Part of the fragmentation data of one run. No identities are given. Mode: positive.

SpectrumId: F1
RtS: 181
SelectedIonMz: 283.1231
| mz | INTENSITY |
| ---: | ---: |
| 93.0695 | 26 |
| 94.0606 | 29 |
| 95.0861 | 28 |
| 103.0757 | 31 |
| 105.0689 | 26 |
| 110.8528 | 26 |
| 114.9881 | 26 |
| 117.0885 | 25 |
| 133.0819 | 27 |
| 138.9993 | 76 |
| 145.1028 | 26 |
| 151.1124 | 36 |
| 151.9942 | 29 |
| 158.1859 | 32 |
| 161.0111 | 27 |
| 173.1505 | 51 |
| 175.0881 | 34 |
| 182.0403 | 27 |
| 190.9380 | 48 |
| 192.0834 | 29 |
| 205.1569 | 30 |
| 211.0580 | 100 |
| 212.0535 | 31 |
| 213.0684 | 31 |
| 224.0750 | 33 |
| 235.0716 | 31 |
| 242.8961 | 40 |
| 242.9736 | 29 |
| 247.2348 | 49 |
| 258.9231 | 34 |
| 264.0935 | 31 |
| 265.2588 | 31 |
| 272.1304 | 31 |
| 281.0611 | 32 |
| 281.0999 | 84 |
| 281.1712 | 32 |
$$$$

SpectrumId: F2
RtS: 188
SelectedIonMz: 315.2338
| mz | INTENSITY |
| ---: | ---: |
| 107.9662 | 39 |
| 111.0791 | 37 |
| 114.9219 | 33 |
| 120.0467 | 28 |
| 129.0481 | 38 |
| 130.0627 | 33 |
| 130.0944 | 35 |
| 176.0608 | 31 |
| 181.1206 | 31 |
| 190.0427 | 32 |
| 191.1057 | 29 |
| 196.9784 | 32 |
| 209.0250 | 43 |
| 221.1982 | 38 |
| 227.0511 | 42 |
| 228.8916 | 44 |
| 253.0879 | 33 |
| 257.0535 | 29 |
| 277.0758 | 30 |
| 279.2339 | 44 |
| 279.8115 | 32 |
| 284.1381 | 30 |
| 284.2991 | 31 |
| 285.2775 | 29 |
| 293.8792 | 28 |
| 296.3024 | 30 |
| 298.1650 | 38 |
| 298.2578 | 31 |
| 308.2289 | 28 |
| 311.1876 | 32 |
| 313.1597 | 42 |
| 313.2057 | 100 |
| 313.3541 | 32 |
| 313.7022 | 33 |
$$$$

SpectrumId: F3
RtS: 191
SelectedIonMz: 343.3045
| mz | INTENSITY |
| ---: | ---: |
| 57.9476 | 4 |
| 97.0969 | 4 |
| 109.1043 | 5 |
| 123.1161 | 4 |
| 134.1792 | 5 |
| 145.0909 | 5 |
| 148.9896 | 5 |
| 183.1722 | 4 |
| 185.0728 | 5 |
| 201.0681 | 4 |
| 234.0264 | 4 |
| 236.9667 | 5 |
| 240.1504 | 4 |
| 240.2320 | 100 |
| 241.1720 | 4 |
| 241.2331 | 29 |
| 242.2371 | 4 |
| 263.8253 | 4 |
| 273.9452 | 4 |
| 301.1201 | 4 |
| 301.1961 | 4 |
| 309.1134 | 4 |
| 328.2088 | 5 |
| 341.2655 | 5 |
$$$$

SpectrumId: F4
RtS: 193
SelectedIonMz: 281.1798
| mz | INTENSITY |
| ---: | ---: |
| 97.9910 | 68 |
| 134.9361 | 80 |
| 154.0221 | 76 |
| 158.9249 | 75 |
| 159.1784 | 83 |
| 170.1528 | 73 |
| 171.0619 | 49 |
| 174.9722 | 81 |
| 185.1567 | 83 |
| 185.7772 | 95 |
| 191.1773 | 63 |
| 193.9631 | 97 |
| 202.0560 | 64 |
| 221.1509 | 100 |
| 237.0892 | 70 |
| 245.1307 | 75 |
| 247.2473 | 73 |
| 258.0745 | 83 |
| 265.2491 | 85 |
| 279.0965 | 71 |
| 279.1630 | 76 |
$$$$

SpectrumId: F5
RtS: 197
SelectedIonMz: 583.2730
| mz | INTENSITY |
| ---: | ---: |
| 251.1122 | 71 |
| 263.0517 | 51 |
| 263.1342 | 55 |
| 280.1277 | 51 |
| 296.1484 | 57 |
| 304.1194 | 80 |
| 305.1176 | 57 |
| 319.1291 | 74 |
| 332.9477 | 50 |
| 341.1884 | 53 |
| 342.1630 | 55 |
| 343.1318 | 48 |
| 345.1533 | 48 |
| 358.1828 | 55 |
| 370.1883 | 79 |
| 382.3450 | 48 |
| 387.1448 | 51 |
| 394.1568 | 48 |
| 398.1604 | 55 |
| 401.1671 | 53 |
| 402.1809 | 48 |
| 415.1878 | 100 |
| 440.1734 | 51 |
| 477.2346 | 55 |
| 489.1962 | 53 |
| 495.2294 | 50 |
| 496.1961 | 53 |
| 507.2169 | 48 |
| 511.2128 | 49 |
| 525.2169 | 66 |
| 530.0706 | 57 |
| 538.1772 | 53 |
| 565.2338 | 79 |
| 568.2289 | 73 |
| 569.2298 | 84 |
| 581.1193 | 48 |
$$$$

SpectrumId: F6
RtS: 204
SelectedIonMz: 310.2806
| mz | INTENSITY |
| ---: | ---: |
| 190.8334 | 77 |
| 200.0454 | 77 |
| 210.9165 | 73 |
| 221.1185 | 88 |
| 236.2965 | 95 |
| 239.2387 | 75 |
| 243.1320 | 88 |
| 248.0835 | 88 |
| 249.1878 | 100 |
| 253.9593 | 71 |
| 265.1715 | 75 |
| 271.2681 | 84 |
| 274.2715 | 75 |
| 276.0338 | 100 |
| 276.8642 | 73 |
| 276.9801 | 88 |
| 279.9816 | 70 |
| 295.1872 | 68 |
| 307.9079 | 95 |
| 308.2152 | 62 |
$$$$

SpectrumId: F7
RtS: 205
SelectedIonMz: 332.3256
| mz | INTENSITY |
| ---: | ---: |
| 104.8651 | 65 |
| 116.9400 | 74 |
| 129.9856 | 81 |
| 147.0603 | 88 |
| 169.0025 | 74 |
| 185.1134 | 67 |
| 186.9316 | 100 |
| 188.0977 | 72 |
| 189.0348 | 93 |
| 210.1773 | 69 |
| 220.9528 | 72 |
| 230.8898 | 69 |
| 232.9563 | 65 |
| 234.9465 | 95 |
| 243.1412 | 62 |
| 248.9066 | 67 |
| 260.2086 | 69 |
| 262.9438 | 74 |
| 263.1567 | 65 |
| 266.9238 | 76 |
| 267.0051 | 86 |
| 267.1091 | 79 |
| 270.2754 | 55 |
| 273.1061 | 62 |
| 273.1850 | 62 |
| 277.2085 | 76 |
| 289.0627 | 60 |
| 291.1162 | 60 |
| 295.1392 | 60 |
| 295.2315 | 74 |
| 296.2306 | 71 |
| 302.9528 | 71 |
| 313.2373 | 76 |
| 315.2442 | 62 |
| 317.0519 | 67 |
| 317.2114 | 60 |
$$$$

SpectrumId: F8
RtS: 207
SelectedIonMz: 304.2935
| mz | INTENSITY |
| ---: | ---: |
| 86.9895 | 7 |
| 118.0864 | 13 |
| 133.1004 | 6 |
| 134.8783 | 8 |
| 135.0032 | 6 |
| 149.1742 | 7 |
| 158.0908 | 8 |
| 163.9912 | 8 |
| 166.1615 | 7 |
| 176.0767 | 7 |
| 184.7779 | 6 |
| 185.1215 | 7 |
| 207.9850 | 8 |
| 211.1071 | 7 |
| 221.1184 | 7 |
| 233.8651 | 10 |
| 256.2615 | 100 |
| 257.1429 | 7 |
| 257.2645 | 23 |
| 260.0801 | 6 |
| 262.1667 | 8 |
| 269.1420 | 7 |
| 272.2092 | 6 |
| 285.2057 | 7 |
| 287.2894 | 7 |
$$$$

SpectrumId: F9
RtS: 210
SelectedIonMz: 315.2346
| mz | INTENSITY |
| ---: | ---: |
| 96.9421 | 24 |
| 125.0496 | 26 |
| 135.0055 | 29 |
| 151.1857 | 27 |
| 173.1505 | 34 |
| 177.1079 | 36 |
| 182.9353 | 36 |
| 199.9721 | 32 |
| 203.0648 | 25 |
| 204.8862 | 26 |
| 211.1447 | 30 |
| 214.9111 | 24 |
| 219.1199 | 23 |
| 220.2730 | 27 |
| 227.1951 | 32 |
| 229.9776 | 26 |
| 238.1166 | 26 |
| 244.9719 | 23 |
| 253.1259 | 29 |
| 254.9430 | 26 |
| 258.0242 | 26 |
| 259.1280 | 30 |
| 273.1133 | 23 |
| 274.9010 | 27 |
| 277.2170 | 19 |
| 279.9048 | 29 |
| 291.1026 | 24 |
| 293.3099 | 29 |
| 295.2109 | 31 |
| 296.2716 | 24 |
| 299.1519 | 25 |
| 311.6933 | 44 |
| 313.0612 | 24 |
| 313.2039 | 100 |
| 313.3590 | 38 |
$$$$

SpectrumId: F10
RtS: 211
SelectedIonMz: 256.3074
| mz | INTENSITY |
| ---: | ---: |
| 96.9304 | 71 |
| 125.0920 | 77 |
| 131.0358 | 77 |
| 133.0936 | 51 |
| 144.1100 | 51 |
| 148.8343 | 70 |
| 159.0025 | 68 |
| 160.0734 | 81 |
| 167.1042 | 58 |
| 171.0287 | 58 |
| 180.9789 | 51 |
| 192.1495 | 81 |
| 196.9674 | 68 |
| 198.0944 | 64 |
| 213.1647 | 64 |
| 213.9177 | 68 |
| 215.2088 | 83 |
| 215.8456 | 100 |
| 219.2173 | 54 |
| 220.9381 | 77 |
| 227.1113 | 61 |
| 236.1110 | 70 |
| 236.9331 | 55 |
| 248.7609 | 72 |
$$$$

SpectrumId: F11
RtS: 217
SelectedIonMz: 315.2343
| mz | INTENSITY |
| ---: | ---: |
| 95.0105 | 31 |
| 109.1354 | 31 |
| 111.0812 | 34 |
| 127.0354 | 43 |
| 133.0729 | 38 |
| 146.8698 | 36 |
| 148.9896 | 34 |
| 155.0981 | 28 |
| 159.9651 | 26 |
| 171.9927 | 32 |
| 173.0746 | 26 |
| 174.1206 | 27 |
| 176.0266 | 27 |
| 203.9334 | 32 |
| 211.1418 | 30 |
| 211.2228 | 28 |
| 214.9140 | 30 |
| 223.8904 | 32 |
| 224.0631 | 34 |
| 235.2425 | 30 |
| 240.1442 | 31 |
| 245.1090 | 36 |
| 245.2274 | 31 |
| 248.7419 | 33 |
| 248.9020 | 31 |
| 257.1844 | 26 |
| 259.0800 | 26 |
| 261.1498 | 31 |
| 270.1418 | 29 |
| 271.9237 | 31 |
| 272.0283 | 28 |
| 277.2317 | 32 |
| 281.2513 | 29 |
| 293.1294 | 34 |
| 299.2573 | 28 |
| 313.2046 | 100 |
$$$$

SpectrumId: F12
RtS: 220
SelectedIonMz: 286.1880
| mz | INTENSITY |
| ---: | ---: |
| 103.8568 | 48 |
| 123.0816 | 49 |
| 128.0442 | 46 |
| 144.0549 | 45 |
| 156.0805 | 39 |
| 159.0709 | 42 |
| 162.0503 | 41 |
| 167.0757 | 59 |
| 176.0608 | 41 |
| 180.0831 | 62 |
| 183.9781 | 51 |
| 184.0758 | 51 |
| 187.0702 | 63 |
| 188.0675 | 41 |
| 198.0928 | 47 |
| 206.9014 | 45 |
| 212.0678 | 53 |
| 212.1070 | 40 |
| 223.9140 | 46 |
| 225.9611 | 51 |
| 227.1350 | 43 |
| 227.1740 | 45 |
| 240.1194 | 42 |
| 243.0914 | 49 |
| 251.2017 | 44 |
| 253.1986 | 100 |
| 254.1524 | 54 |
| 255.0636 | 42 |
| 259.1727 | 46 |
| 261.0435 | 58 |
| 265.1452 | 41 |
| 267.1967 | 48 |
| 268.2678 | 41 |
| 270.2855 | 46 |
| 283.1663 | 48 |
| 284.2118 | 42 |
$$$$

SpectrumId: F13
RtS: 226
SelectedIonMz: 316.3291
| mz | INTENSITY |
| ---: | ---: |
| 106.0973 | 63 |
| 137.0734 | 52 |
| 212.9701 | 46 |
| 235.2547 | 41 |
| 249.1878 | 41 |
| 254.1527 | 51 |
| 256.9261 | 45 |
| 257.1781 | 45 |
| 265.3270 | 51 |
| 272.1108 | 60 |
| 273.2016 | 51 |
| 279.9049 | 51 |
| 314.2206 | 100 |
$$$$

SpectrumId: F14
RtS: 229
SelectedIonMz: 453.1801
| mz | INTENSITY |
| ---: | ---: |
| 109.0503 | 38 |
| 135.0033 | 33 |
| 140.9225 | 28 |
| 188.9556 | 26 |
| 189.0869 | 29 |
| 203.9729 | 29 |
| 232.9412 | 26 |
| 237.0648 | 34 |
| 291.9589 | 26 |
| 296.9469 | 31 |
| 309.8311 | 36 |
| 311.2577 | 100 |
| 312.2643 | 52 |
| 331.0192 | 34 |
| 341.2436 | 31 |
| 359.1437 | 38 |
| 371.3531 | 36 |
| 406.9307 | 31 |
| 418.2626 | 31 |
| 423.1311 | 29 |
| 433.0437 | 31 |
| 450.3417 | 28 |
$$$$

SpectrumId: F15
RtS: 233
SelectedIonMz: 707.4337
| mz | INTENSITY |
| ---: | ---: |
| 107.9663 | 6 |
| 134.9986 | 6 |
| 193.9882 | 5 |
| 263.1245 | 5 |
| 289.2049 | 5 |
| 293.2147 | 7 |
| 300.9994 | 6 |
| 347.7467 | 7 |
| 353.8731 | 8 |
| 396.2928 | 6 |
| 399.3127 | 5 |
| 403.3184 | 6 |
| 429.7872 | 5 |
| 432.8698 | 6 |
| 437.1922 | 100 |
| 438.2006 | 27 |
| 439.1900 | 12 |
| 555.8364 | 6 |
| 563.4969 | 8 |
| 564.5277 | 5 |
| 704.5162 | 5 |
$$$$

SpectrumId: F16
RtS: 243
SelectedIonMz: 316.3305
| mz | INTENSITY |
| ---: | ---: |
| 66.0281 | 47 |
| 106.0833 | 87 |
| 135.0033 | 56 |
| 138.8236 | 49 |
| 148.1119 | 47 |
| 174.0945 | 47 |
| 178.0864 | 48 |
| 184.9728 | 57 |
| 193.7970 | 66 |
| 199.9948 | 52 |
| 218.0347 | 49 |
| 246.8410 | 62 |
| 247.8454 | 47 |
| 266.9857 | 71 |
| 283.8434 | 47 |
| 287.1615 | 54 |
| 288.9276 | 47 |
| 302.0740 | 55 |
| 306.9904 | 60 |
| 308.7604 | 54 |
| 308.9912 | 49 |
| 310.9178 | 53 |
| 313.1284 | 64 |
| 314.2193 | 100 |
| 314.3737 | 58 |
$$$$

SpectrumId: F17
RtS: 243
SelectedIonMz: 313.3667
| mz | INTENSITY |
| ---: | ---: |
| 58.0795 | 46 |
| 106.0877 | 65 |
| 117.1532 | 59 |
| 159.9702 | 70 |
| 170.0595 | 41 |
| 186.0351 | 46 |
| 195.0066 | 55 |
| 206.9020 | 61 |
| 221.9329 | 46 |
| 231.0683 | 45 |
| 235.9817 | 42 |
| 236.9669 | 38 |
| 238.0124 | 45 |
| 246.7910 | 45 |
| 255.2642 | 51 |
| 267.2687 | 45 |
| 270.1848 | 57 |
| 281.7321 | 41 |
| 296.3307 | 100 |
| 297.3311 | 95 |
| 311.1570 | 45 |
| 311.1929 | 36 |
$$$$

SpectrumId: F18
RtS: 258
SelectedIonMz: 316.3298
| mz | INTENSITY |
| ---: | ---: |
| 86.0532 | 53 |
| 98.9804 | 51 |
| 132.9813 | 51 |
| 149.0603 | 59 |
| 166.9655 | 43 |
| 174.9015 | 69 |
| 197.1045 | 59 |
| 232.9415 | 67 |
| 238.2092 | 54 |
| 246.9444 | 67 |
| 255.8847 | 56 |
| 256.9137 | 72 |
| 257.9033 | 56 |
| 280.2183 | 63 |
| 282.2436 | 62 |
| 291.9048 | 52 |
| 297.3349 | 43 |
| 298.3098 | 80 |
| 302.1711 | 56 |
| 306.1477 | 47 |
| 313.3470 | 44 |
| 313.3717 | 58 |
| 314.2070 | 40 |
| 314.3163 | 51 |
| 314.3554 | 100 |
$$$$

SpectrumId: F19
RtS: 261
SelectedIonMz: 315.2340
| mz | INTENSITY |
| ---: | ---: |
| 78.0093 | 30 |
| 107.8546 | 31 |
| 140.0710 | 25 |
| 158.0182 | 31 |
| 169.0438 | 33 |
| 180.7834 | 33 |
| 194.9397 | 30 |
| 195.0953 | 29 |
| 199.1317 | 28 |
| 207.0306 | 26 |
| 225.0410 | 38 |
| 237.0953 | 28 |
| 249.2190 | 29 |
| 270.0992 | 26 |
| 270.9599 | 24 |
| 273.8892 | 31 |
| 280.9977 | 26 |
| 286.2179 | 30 |
| 289.1437 | 35 |
| 295.9224 | 39 |
| 296.2990 | 26 |
| 296.3289 | 77 |
| 303.3164 | 24 |
| 312.8359 | 27 |
| 313.0929 | 28 |
| 313.1663 | 32 |
| 313.2149 | 51 |
| 313.3603 | 100 |
| 313.7304 | 26 |
$$$$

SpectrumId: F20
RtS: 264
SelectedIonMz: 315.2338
| mz | INTENSITY |
| ---: | ---: |
| 97.0774 | 23 |
| 105.9928 | 31 |
| 157.9759 | 26 |
| 161.0920 | 22 |
| 162.0556 | 26 |
| 172.0742 | 35 |
| 174.0525 | 24 |
| 175.0592 | 24 |
| 184.1079 | 32 |
| 188.0650 | 35 |
| 198.0982 | 31 |
| 223.0593 | 30 |
| 224.0603 | 27 |
| 232.9260 | 32 |
| 244.9160 | 23 |
| 256.9071 | 22 |
| 257.1814 | 36 |
| 268.9004 | 25 |
| 272.8663 | 24 |
| 275.1586 | 29 |
| 280.7245 | 23 |
| 281.0477 | 36 |
| 283.2236 | 23 |
| 283.8467 | 21 |
| 292.9661 | 26 |
| 296.1957 | 24 |
| 296.3317 | 81 |
| 297.3310 | 39 |
| 298.9767 | 25 |
| 300.8580 | 25 |
| 302.8249 | 29 |
| 312.2840 | 23 |
| 313.2082 | 58 |
| 313.3561 | 100 |
$$$$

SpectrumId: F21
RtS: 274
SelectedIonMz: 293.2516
| mz | INTENSITY |
| ---: | ---: |
| 133.9811 | 6 |
| 140.1089 | 18 |
| 142.1195 | 14 |
| 158.1160 | 19 |
| 158.9301 | 6 |
| 158.9602 | 6 |
| 160.1330 | 100 |
| 179.8698 | 6 |
| 193.1301 | 8 |
| 200.1524 | 8 |
| 202.0824 | 8 |
| 206.9536 | 6 |
| 210.9339 | 8 |
| 226.1768 | 6 |
| 227.9637 | 8 |
| 231.0986 | 9 |
| 231.9736 | 6 |
| 237.0741 | 8 |
| 252.1553 | 7 |
| 253.0281 | 6 |
| 265.1295 | 8 |
| 273.2156 | 20 |
| 274.2189 | 12 |
| 276.2224 | 6 |
| 277.2153 | 7 |
| 279.0841 | 8 |
| 291.1146 | 7 |
| 291.1504 | 6 |
| 291.1955 | 6 |
| 291.2267 | 14 |
$$$$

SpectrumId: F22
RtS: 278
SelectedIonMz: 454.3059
| mz | INTENSITY |
| ---: | ---: |
| 70.0536 | 6 |
| 103.0758 | 5 |
| 109.1002 | 6 |
| 117.0865 | 6 |
| 125.9525 | 5 |
| 152.8811 | 5 |
| 173.0225 | 5 |
| 239.9287 | 6 |
| 250.9058 | 6 |
| 255.0768 | 6 |
| 257.2517 | 6 |
| 274.8651 | 7 |
| 280.9647 | 5 |
| 282.2753 | 9 |
| 289.2287 | 5 |
| 308.1630 | 5 |
| 312.2630 | 6 |
| 313.1707 | 5 |
| 313.2746 | 100 |
| 313.3812 | 5 |
| 314.2762 | 18 |
| 315.2793 | 10 |
| 316.9141 | 5 |
| 335.2756 | 6 |
| 349.9320 | 5 |
| 366.1039 | 5 |
| 367.9946 | 5 |
| 371.9594 | 6 |
| 375.9338 | 5 |
| 380.1660 | 5 |
| 380.3056 | 5 |
| 387.0517 | 5 |
| 393.2069 | 5 |
| 406.8862 | 5 |
| 431.2861 | 5 |
| 451.2303 | 5 |
$$$$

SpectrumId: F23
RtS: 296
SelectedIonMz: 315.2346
| mz | INTENSITY |
| ---: | ---: |
| 98.0599 | 27 |
| 115.9288 | 21 |
| 149.0576 | 22 |
| 175.0591 | 30 |
| 202.0793 | 23 |
| 226.9043 | 29 |
| 227.0931 | 24 |
| 230.9986 | 27 |
| 237.2178 | 23 |
| 242.2794 | 28 |
| 245.0715 | 21 |
| 245.9226 | 28 |
| 248.1993 | 23 |
| 251.1513 | 29 |
| 254.2572 | 21 |
| 257.9859 | 27 |
| 258.1233 | 26 |
| 291.0211 | 33 |
| 296.2956 | 26 |
| 296.3299 | 100 |
| 297.1524 | 22 |
| 297.3300 | 70 |
| 312.8043 | 24 |
| 313.1707 | 24 |
| 313.2082 | 42 |
| 313.3604 | 41 |
$$$$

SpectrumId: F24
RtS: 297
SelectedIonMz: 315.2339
| mz | INTENSITY |
| ---: | ---: |
| 118.9929 | 43 |
| 125.0786 | 40 |
| 135.0032 | 31 |
| 144.0025 | 52 |
| 161.9795 | 39 |
| 168.0752 | 39 |
| 174.9381 | 42 |
| 183.0538 | 35 |
| 203.9533 | 34 |
| 222.1493 | 36 |
| 228.2070 | 39 |
| 239.1802 | 44 |
| 239.8853 | 30 |
| 255.0924 | 45 |
| 258.0691 | 32 |
| 258.9360 | 34 |
| 269.1487 | 49 |
| 280.9244 | 48 |
| 291.8976 | 31 |
| 294.9342 | 30 |
| 296.2032 | 36 |
| 296.3321 | 100 |
| 298.2201 | 35 |
| 310.7106 | 36 |
| 313.1235 | 36 |
| 313.2023 | 34 |
| 313.2275 | 63 |
| 313.3570 | 64 |
$$$$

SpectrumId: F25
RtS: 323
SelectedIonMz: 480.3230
| mz | INTENSITY |
| ---: | ---: |
| 97.0960 | 3 |
| 98.9782 | 3 |
| 136.9310 | 2 |
| 144.0286 | 2 |
| 155.0225 | 3 |
| 156.8498 | 3 |
| 163.1666 | 3 |
| 173.0222 | 3 |
| 184.9428 | 2 |
| 198.0531 | 3 |
| 216.0635 | 8 |
| 217.0103 | 3 |
| 246.1253 | 2 |
| 272.9251 | 3 |
| 308.2929 | 13 |
| 309.2999 | 3 |
| 317.1934 | 3 |
| 334.0156 | 2 |
| 338.0624 | 3 |
| 339.2101 | 3 |
| 339.2892 | 100 |
| 340.2927 | 29 |
| 341.2929 | 4 |
| 398.3229 | 3 |
| 419.2541 | 9 |
| 420.2629 | 5 |
| 421.2537 | 4 |
| 438.2799 | 3 |
| 441.0291 | 3 |
| 461.3603 | 2 |
| 462.2970 | 37 |
| 463.2987 | 12 |
| 464.3039 | 5 |
| 469.4296 | 3 |
| 476.3782 | 2 |
| 478.7784 | 3 |
$$$$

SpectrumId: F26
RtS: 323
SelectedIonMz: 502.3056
| mz | INTENSITY |
| ---: | ---: |
| 95.0880 | 36 |
| 149.1328 | 35 |
| 174.0312 | 40 |
| 195.0006 | 24 |
| 264.9315 | 26 |
| 307.2619 | 34 |
| 339.2870 | 96 |
| 357.1364 | 28 |
| 379.2968 | 39 |
| 390.0158 | 40 |
| 429.8651 | 32 |
| 434.1037 | 37 |
| 440.1187 | 27 |
| 441.2338 | 52 |
| 442.4802 | 26 |
| 449.8473 | 33 |
| 459.2430 | 100 |
| 460.2560 | 28 |
| 460.2882 | 34 |
| 461.3952 | 22 |
| 493.2306 | 26 |
| 500.0812 | 32 |
$$$$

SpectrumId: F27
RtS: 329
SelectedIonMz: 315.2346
| mz | INTENSITY |
| ---: | ---: |
| 130.9288 | 30 |
| 135.0241 | 29 |
| 143.0658 | 26 |
| 157.0819 | 29 |
| 169.1604 | 31 |
| 183.9487 | 29 |
| 214.9142 | 23 |
| 227.8736 | 27 |
| 230.8960 | 27 |
| 231.8281 | 29 |
| 232.9291 | 25 |
| 247.8392 | 23 |
| 248.8959 | 30 |
| 259.0514 | 24 |
| 273.8532 | 21 |
| 274.9145 | 21 |
| 275.8951 | 34 |
| 282.1064 | 34 |
| 295.2112 | 24 |
| 296.3344 | 68 |
| 297.3372 | 23 |
| 298.3337 | 21 |
| 313.2076 | 100 |
| 313.3593 | 26 |
$$$$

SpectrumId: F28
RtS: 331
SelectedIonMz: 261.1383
| mz | INTENSITY |
| ---: | ---: |
| 60.0813 | 79 |
| 119.9782 | 64 |
| 126.9570 | 47 |
| 130.0878 | 43 |
| 136.9242 | 43 |
| 145.0598 | 51 |
| 147.0435 | 52 |
| 147.0676 | 64 |
| 160.9834 | 43 |
| 175.0638 | 100 |
| 185.0188 | 49 |
| 192.9891 | 56 |
| 228.0628 | 56 |
| 235.0808 | 43 |
| 238.0492 | 59 |
| 241.0795 | 49 |
| 242.9676 | 53 |
| 259.0767 | 52 |
| 259.1166 | 46 |
| 259.2823 | 64 |
$$$$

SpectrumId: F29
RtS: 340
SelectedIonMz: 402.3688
| mz | INTENSITY |
| ---: | ---: |
| 97.0637 | 8 |
| 171.1406 | 9 |
| 192.9615 | 8 |
| 204.9491 | 8 |
| 236.8750 | 9 |
| 243.8834 | 9 |
| 253.0407 | 7 |
| 268.1802 | 11 |
| 279.0403 | 8 |
| 283.2629 | 100 |
| 284.2628 | 18 |
| 285.2740 | 8 |
| 292.8469 | 9 |
| 294.8729 | 8 |
| 295.1941 | 8 |
| 298.1482 | 7 |
| 329.9162 | 10 |
| 336.9059 | 9 |
| 343.8951 | 12 |
| 367.8838 | 10 |
| 379.7431 | 12 |
| 392.0899 | 8 |
| 399.2532 | 7 |
| 400.3876 | 7 |
$$$$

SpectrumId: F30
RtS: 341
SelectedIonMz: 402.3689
| mz | INTENSITY |
| ---: | ---: |
| 129.1139 | 5 |
| 132.9376 | 5 |
| 136.9313 | 5 |
| 149.0286 | 6 |
| 165.1246 | 4 |
| 172.9178 | 4 |
| 235.8045 | 4 |
| 259.0867 | 5 |
| 259.9040 | 4 |
| 273.1853 | 6 |
| 283.2271 | 6 |
| 283.2612 | 100 |
| 283.3208 | 5 |
| 284.2663 | 20 |
| 284.9843 | 4 |
| 326.3914 | 6 |
| 331.0375 | 4 |
| 340.8874 | 4 |
| 341.2365 | 4 |
| 358.8801 | 4 |
| 363.0609 | 4 |
| 371.0045 | 4 |
| 377.2504 | 5 |
| 380.8335 | 5 |
| 383.2057 | 5 |
| 388.6857 | 4 |
$$$$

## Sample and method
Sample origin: Pseudomonas
Mass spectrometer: maXis
Preparation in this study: Bacterial cultures extracted with ethyl acetate or methanol; LC-MS on a maXis qTOF.
Study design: Pseudomonas isolates from human cystic fibrosis lungs were cultured and extracted with ethyl acetate or methanol for metabolomics. Controls are solvent or medium blanks. The design compares extraction solvents across isolates.
This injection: extract: methanol
Data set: Pseudomonas Isolates HumanLung CF
